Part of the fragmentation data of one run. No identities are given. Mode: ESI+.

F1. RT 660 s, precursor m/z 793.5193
mass/charge | 57.0705 | 74.0971 | 223.9311 | 236.0713 | 335.1647 | 376.1918 | 554.0233
rel_int | 53 | 597 | 74 | 58 | 1000 | 142 | 44

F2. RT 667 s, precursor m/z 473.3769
mass/charge | 57.0706 | 74.0970 | 217.1085 | 303.3357
rel_int | 96 | 1000 | 235 | 81

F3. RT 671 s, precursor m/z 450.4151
mass/charge | 57.0706 | 58.0577 | 59.0728 | 74.0970 | 80.9276 | 87.0448 | 89.0603 | 166.8100 | 217.9570 | 303.3431
rel_int | 121 | 22 | 21 | 1000 | 30 | 51 | 26 | 22 | 134 | 28

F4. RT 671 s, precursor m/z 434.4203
mass/charge | 57.0707 | 68.8977 | 74.0970 | 114.0461 | 218.8570
rel_int | 135 | 51 | 1000 | 59 | 252

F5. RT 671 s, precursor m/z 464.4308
mass/charge | 57.0706 | 74.0970 | 95.0686 | 130.8368 | 217.2525 | 303.3370 | 345.2202
rel_int | 101 | 1000 | 35 | 35 | 151 | 46 | 40

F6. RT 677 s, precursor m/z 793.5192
mass/charge | 74.0971 | 105.0123 | 303.3094 | 335.1649 | 353.1748 | 376.1916 | 537.9776
rel_int | 436 | 54 | 96 | 1000 | 74 | 149 | 51

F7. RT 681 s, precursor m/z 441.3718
mass/charge | 57.0706 | 59.0568 | 74.0970 | 90.0931 | 99.0583 | 122.1108 | 218.2735 | 303.3209 | 439.3250
rel_int | 89 | 35 | 1000 | 38 | 39 | 32 | 166 | 40 | 37

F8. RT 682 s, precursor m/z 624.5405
mass/charge | 57.0707 | 59.0576 | 74.0971 | 185.1538 | 388.1313 | 467.8666
rel_int | 145 | 49 | 1000 | 487 | 52 | 53

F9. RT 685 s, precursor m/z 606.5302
mass/charge | 57.0705 | 69.0586 | 73.0998 | 74.0970 | 303.3284 | 459.2168 | 460.2291 | 461.2316 | 519.2393 | 547.2683 | 563.8509
rel_int | 143 | 60 | 57 | 1000 | 94 | 400 | 68 | 114 | 93 | 401 | 61

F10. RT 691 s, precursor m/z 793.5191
mass/charge | 57.0706 | 74.0970 | 217.2325 | 217.2575 | 245.1749 | 303.3260 | 314.0595 | 334.1396 | 335.1651 | 335.2083 | 376.1924 | 687.3024
rel_int | 52 | 566 | 88 | 228 | 53 | 113 | 65 | 53 | 1000 | 73 | 106 | 58

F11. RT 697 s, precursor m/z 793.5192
mass/charge | 74.0970 | 93.0091 | 217.2284 | 217.2536 | 303.3442 | 335.1647 | 335.1999 | 361.6761 | 376.1906
rel_int | 362 | 25 | 50 | 122 | 29 | 1000 | 20 | 29 | 137

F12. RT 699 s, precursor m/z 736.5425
mass/charge | 57.0706 | 74.0970 | 383.1398 | 439.2018 | 495.2647 | 551.3238 | 607.3902
rel_int | 127 | 1000 | 39 | 65 | 103 | 46 | 46

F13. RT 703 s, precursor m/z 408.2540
mass/charge | 57.0283 | 57.0707 | 61.0549 | 74.0971 | 89.0602 | 89.8978 | 96.0786 | 171.0909 | 216.9324 | 303.3267 | 335.1662
rel_int | 41 | 143 | 35 | 1000 | 44 | 36 | 57 | 36 | 254 | 82 | 270

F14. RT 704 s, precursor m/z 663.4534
mass/charge | 55.0281 | 57.0705 | 147.1168 | 251.0463 | 327.0779 | 383.1405 | 439.2029 | 495.2658 | 551.3281 | 607.3893 | 663.4596
rel_int | 38 | 258 | 25 | 32 | 345 | 453 | 618 | 1000 | 400 | 90 | 28

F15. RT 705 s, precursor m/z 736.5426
mass/charge | 57.0705 | 74.0970 | 327.0779 | 383.1405 | 439.2029 | 495.2655 | 551.3280 | 607.3905
rel_int | 130 | 1000 | 23 | 46 | 68 | 104 | 54 | 35

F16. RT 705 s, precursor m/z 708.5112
mass/charge | 55.0285 | 57.0707 | 58.0657 | 74.0971 | 327.0785 | 383.1398 | 384.1475 | 439.2029 | 495.2657 | 551.3286 | 607.3900 | 663.4492
rel_int | 53 | 138 | 27 | 111 | 183 | 333 | 30 | 538 | 1000 | 481 | 267 | 90

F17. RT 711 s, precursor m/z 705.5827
mass/charge | 74.0971 | 168.1343 | 289.7622 | 303.3275 | 323.2025 | 333.0663 | 357.1461 | 359.6619 | 371.1624 | 446.7805 | 668.1157 | 705.5828
rel_int | 58 | 42 | 46 | 38 | 38 | 45 | 148 | 40 | 175 | 40 | 41 | 1000

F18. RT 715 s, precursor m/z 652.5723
mass/charge | 57.0706 | 74.0970 | 303.3113 | 303.3452 | 358.3392 | 370.7446 | 510.8791 | 621.7961 | 635.6127
rel_int | 74 | 1000 | 64 | 72 | 64 | 59 | 71 | 62 | 64

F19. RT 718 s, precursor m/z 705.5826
mass/charge | 74.0971 | 303.3273 | 357.1470 | 371.1637 | 705.5815
rel_int | 44 | 39 | 202 | 234 | 1000

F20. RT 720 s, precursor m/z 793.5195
mass/charge | 57.9010 | 74.0971 | 277.1220 | 303.3116 | 303.3512 | 335.1648 | 355.7928 | 365.4393 | 376.1913 | 507.6043 | 593.9672 | 647.7238 | 730.6634
rel_int | 42 | 407 | 54 | 84 | 81 | 1000 | 41 | 45 | 126 | 44 | 52 | 40 | 39

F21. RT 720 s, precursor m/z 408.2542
mass/charge | 57.0706 | 74.0970 | 91.0428 | 96.0789 | 99.1299 | 124.9884 | 143.0874 | 197.7779 | 335.1629 | 385.6947
rel_int | 106 | 1000 | 49 | 64 | 43 | 44 | 44 | 47 | 321 | 49

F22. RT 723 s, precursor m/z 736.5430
mass/charge | 57.0706 | 74.0970 | 111.0180 | 146.0358 | 149.8279 | 170.1349 | 303.3147 | 303.3496 | 357.1467 | 383.1439 | 439.1986 | 495.2647 | 517.9439 | 551.3299 | 716.4855
rel_int | 147 | 1000 | 40 | 40 | 46 | 40 | 95 | 43 | 184 | 47 | 62 | 94 | 44 | 51 | 49

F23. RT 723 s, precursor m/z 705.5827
mass/charge | 206.8031 | 222.9750 | 279.0545 | 357.1466 | 371.1629 | 372.1565 | 501.6819 | 705.5828
rel_int | 15 | 29 | 16 | 235 | 248 | 17 | 19 | 1000

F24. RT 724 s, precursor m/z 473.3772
mass/charge | 57.0706 | 74.0971 | 303.3131
rel_int | 65 | 1000 | 27

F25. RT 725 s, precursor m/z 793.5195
mass/charge | 74.0969 | 335.1651 | 376.1897 | 651.5904
rel_int | 348 | 1000 | 103 | 34

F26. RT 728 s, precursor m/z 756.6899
mass/charge | 57.0705 | 65.0943 | 74.0970 | 79.9367 | 218.0387 | 228.0117 | 303.3134 | 303.3471 | 357.1472 | 371.1616
rel_int | 142 | 23 | 1000 | 23 | 22 | 23 | 50 | 52 | 182 | 198

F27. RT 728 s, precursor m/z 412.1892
mass/charge | 74.0970 | 198.9640 | 242.9554 | 256.8181 | 303.3003 | 303.3355 | 371.1628
rel_int | 146 | 75 | 115 | 66 | 72 | 170 | 1000

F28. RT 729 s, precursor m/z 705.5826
mass/charge | 74.0968 | 129.9880 | 251.8210 | 271.0842 | 303.3302 | 357.1472 | 371.1624 | 649.2987 | 705.5817
rel_int | 14 | 13 | 13 | 13 | 39 | 213 | 224 | 14 | 1000

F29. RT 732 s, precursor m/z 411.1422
mass/charge | 61.9145 | 62.9824 | 74.0971 | 115.9257 | 195.2491 | 198.9650 | 206.9920 | 242.9546 | 283.0576 | 327.0488 | 411.1401
rel_int | 52 | 94 | 68 | 60 | 51 | 883 | 52 | 1000 | 73 | 615 | 217

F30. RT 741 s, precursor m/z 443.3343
mass/charge | 146.1656 | 185.0299 | 216.8310 | 216.8562 | 303.3153 | 303.3491 | 443.3354
rel_int | 28 | 120 | 67 | 180 | 42 | 35 | 1000

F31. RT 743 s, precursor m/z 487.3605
mass/charge | 51.9928 | 74.0969 | 303.3181 | 313.8333 | 359.9483 | 365.2933 | 487.3615
rel_int | 40 | 228 | 77 | 45 | 42 | 42 | 1000

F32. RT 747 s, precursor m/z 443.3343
mass/charge | 128.0061 | 185.0301 | 199.8625 | 283.3420 | 303.3278 | 443.3355
rel_int | 27 | 109 | 29 | 29 | 53 | 1000

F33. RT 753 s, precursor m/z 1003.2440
mass/charge | 217.1240 | 217.1496 | 303.3220 | 1003.2444
rel_int | 202 | 126 | 105 | 1000

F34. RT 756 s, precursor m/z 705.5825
mass/charge | 74.0968 | 129.0589 | 145.8472 | 162.1879 | 172.8567 | 177.9765 | 268.2697 | 357.1467 | 371.1636 | 442.0592 | 592.9182 | 705.5826
rel_int | 11 | 9 | 10 | 10 | 11 | 12 | 14 | 165 | 166 | 13 | 11 | 1000

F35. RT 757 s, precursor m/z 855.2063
mass/charge | 74.0966 | 91.0577 | 95.0206 | 225.0281 | 270.1087 | 320.9548 | 371.1626 | 412.1895 | 432.0560 | 515.2592 | 719.3362 | 855.2053
rel_int | 35 | 35 | 27 | 30 | 24 | 23 | 1000 | 59 | 23 | 24 | 275 | 811

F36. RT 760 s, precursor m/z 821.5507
mass/charge | 57.0708 | 74.0970 | 99.9809 | 165.8476 | 206.2554 | 217.1307 | 221.9088 | 303.3289 | 349.1808 | 367.1914 | 390.2057
rel_int | 42 | 412 | 44 | 44 | 40 | 326 | 42 | 101 | 1000 | 52 | 170

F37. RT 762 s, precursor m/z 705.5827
mass/charge | 74.0970 | 204.8454 | 218.2528 | 218.2773 | 299.8920 | 303.3296 | 357.1472 | 371.1622 | 578.9144 | 705.5826
rel_int | 48 | 21 | 36 | 48 | 20 | 23 | 231 | 221 | 23 | 1000

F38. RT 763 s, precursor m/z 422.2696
mass/charge | 57.0706 | 74.0970 | 303.3399 | 349.1812
rel_int | 112 | 1000 | 55 | 180

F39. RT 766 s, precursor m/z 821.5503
mass/charge | 74.0970 | 245.7447 | 349.1370 | 349.1805 | 390.2061
rel_int | 370 | 50 | 85 | 1000 | 142

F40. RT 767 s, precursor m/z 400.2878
mass/charge | 57.0705 | 74.0970 | 303.3332 | 373.0232
rel_int | 183 | 1000 | 75 | 32

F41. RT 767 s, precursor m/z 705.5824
mass/charge | 74.0972 | 217.9630 | 303.3318 | 357.1461 | 371.1621 | 399.1852 | 701.9149 | 705.5818
rel_int | 36 | 80 | 35 | 185 | 220 | 21 | 20 | 1000

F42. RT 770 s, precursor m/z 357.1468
mass/charge | 150.0773 | 303.3051 | 303.3470 | 357.1467
rel_int | 34 | 78 | 102 | 1000

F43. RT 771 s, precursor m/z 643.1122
mass/charge | 90.9773 | 158.9638 | 216.7830 | 216.8083 | 303.3331 | 371.1627 | 412.1895 | 439.1508
rel_int | 115 | 33 | 20 | 78 | 32 | 1000 | 43 | 109

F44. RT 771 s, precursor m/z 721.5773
mass/charge | 53.9317 | 303.3257 | 371.1127 | 371.1628 | 372.1664 | 373.1621 | 397.2730 | 412.1867 | 414.1904
rel_int | 41 | 170 | 69 | 1000 | 465 | 615 | 373 | 54 | 60

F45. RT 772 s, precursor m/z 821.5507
mass/charge | 57.0705 | 74.0971 | 186.0125 | 225.1300 | 298.1263 | 349.1373 | 349.1809 | 353.7067 | 390.2048
rel_int | 66 | 343 | 43 | 49 | 41 | 75 | 1000 | 49 | 157

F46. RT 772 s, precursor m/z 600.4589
mass/charge | 74.0970 | 89.0602 | 111.1226 | 130.0763 | 133.0854 | 205.0566 | 217.7448 | 261.0243 | 303.3250 | 348.2505 | 357.1459 | 440.4109 | 550.6628 | 600.4594
rel_int | 66 | 88 | 61 | 60 | 77 | 69 | 120 | 66 | 93 | 198 | 126 | 60 | 66 | 1000

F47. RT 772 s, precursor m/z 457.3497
mass/charge | 57.9017 | 173.1007 | 217.0257 | 217.0513 | 303.3252 | 457.3519
rel_int | 45 | 56 | 108 | 255 | 111 | 1000

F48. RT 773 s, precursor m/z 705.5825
mass/charge | 218.2664 | 282.9700 | 303.3305 | 357.1477 | 371.1624 | 531.2360 | 632.3869 | 646.5494 | 705.5827
rel_int | 68 | 25 | 44 | 203 | 194 | 28 | 26 | 28 | 1000

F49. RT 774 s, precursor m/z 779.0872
mass/charge | 62.9028 | 79.0258 | 90.9770 | 102.8956 | 158.9637 | 226.9529 | 238.2666 | 303.6916 | 371.1623 | 412.1859 | 439.1501 | 507.1405 | 728.7192
rel_int | 27 | 28 | 118 | 31 | 45 | 34 | 29 | 28 | 1000 | 49 | 282 | 49 | 31

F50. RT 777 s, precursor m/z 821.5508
mass/charge | 65.9960 | 74.0971 | 134.9529 | 185.8825 | 349.1809 | 357.9551 | 390.2074 | 422.2697 | 484.0393
rel_int | 50 | 397 | 45 | 45 | 1000 | 46 | 138 | 55 | 51

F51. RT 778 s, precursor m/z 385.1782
mass/charge | 131.0873 | 174.0762 | 232.9608 | 303.3271 | 385.1793
rel_int | 60 | 80 | 66 | 162 | 1000

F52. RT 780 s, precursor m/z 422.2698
mass/charge | 57.0705 | 74.0970 | 82.9463 | 170.1555 | 217.9642 | 303.3381 | 325.7917 | 349.1792 | 367.1911
rel_int | 112 | 1000 | 51 | 69 | 265 | 80 | 74 | 277 | 61

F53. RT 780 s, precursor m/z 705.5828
mass/charge | 85.9446 | 163.8387 | 172.2024 | 203.2276 | 219.9943 | 357.1470 | 371.1629 | 705.5828
rel_int | 29 | 25 | 29 | 28 | 29 | 157 | 168 | 1000

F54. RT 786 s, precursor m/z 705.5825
mass/charge | 75.9097 | 112.9954 | 129.9866 | 218.2262 | 303.3217 | 357.1470 | 371.1631 | 666.6464 | 705.5833
rel_int | 42 | 34 | 38 | 38 | 84 | 168 | 189 | 40 | 1000

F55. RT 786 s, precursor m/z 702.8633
mass/charge | 59.9891 | 89.0602 | 90.9770 | 91.0235 | 153.9552 | 158.9642 | 226.9516 | 362.9276 | 371.1642 | 439.7029 | 591.3279 | 696.3015 | 699.8981
rel_int | 54 | 53 | 868 | 58 | 58 | 768 | 1000 | 61 | 79 | 77 | 59 | 57 | 61

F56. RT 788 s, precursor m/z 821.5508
mass/charge | 74.0970 | 125.0005 | 282.2067 | 349.1805 | 349.2170 | 390.2071
rel_int | 390 | 43 | 49 | 1000 | 27 | 126

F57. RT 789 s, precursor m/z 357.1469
mass/charge | 61.0371 | 110.8740 | 138.0569 | 219.0408 | 303.3424 | 357.1466
rel_int | 38 | 35 | 34 | 138 | 59 | 1000

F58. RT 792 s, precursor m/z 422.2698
mass/charge | 57.0705 | 74.0970 | 96.0788 | 109.9092 | 161.0583 | 217.9730 | 303.3317 | 349.1795 | 371.2477
rel_int | 98 | 1000 | 64 | 62 | 55 | 258 | 89 | 262 | 61

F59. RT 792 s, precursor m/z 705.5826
mass/charge | 89.9163 | 244.2104 | 247.7475 | 303.3407 | 357.1481 | 371.1622 | 705.5825
rel_int | 32 | 36 | 38 | 63 | 140 | 108 | 1000

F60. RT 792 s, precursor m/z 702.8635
mass/charge | 90.9771 | 152.1405 | 158.9643 | 226.9517 | 371.1618 | 462.0096 | 487.1581
rel_int | 780 | 46 | 731 | 1000 | 112 | 59 | 54

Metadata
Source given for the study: environmental samples
MS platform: Q Exactive HF
Preparation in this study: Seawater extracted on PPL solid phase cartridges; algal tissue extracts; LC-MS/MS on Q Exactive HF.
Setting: kelp forest site 2
Extract: PPL solid phase extraction
Water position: Benthos
Material: seawater dissolved organic matter
Data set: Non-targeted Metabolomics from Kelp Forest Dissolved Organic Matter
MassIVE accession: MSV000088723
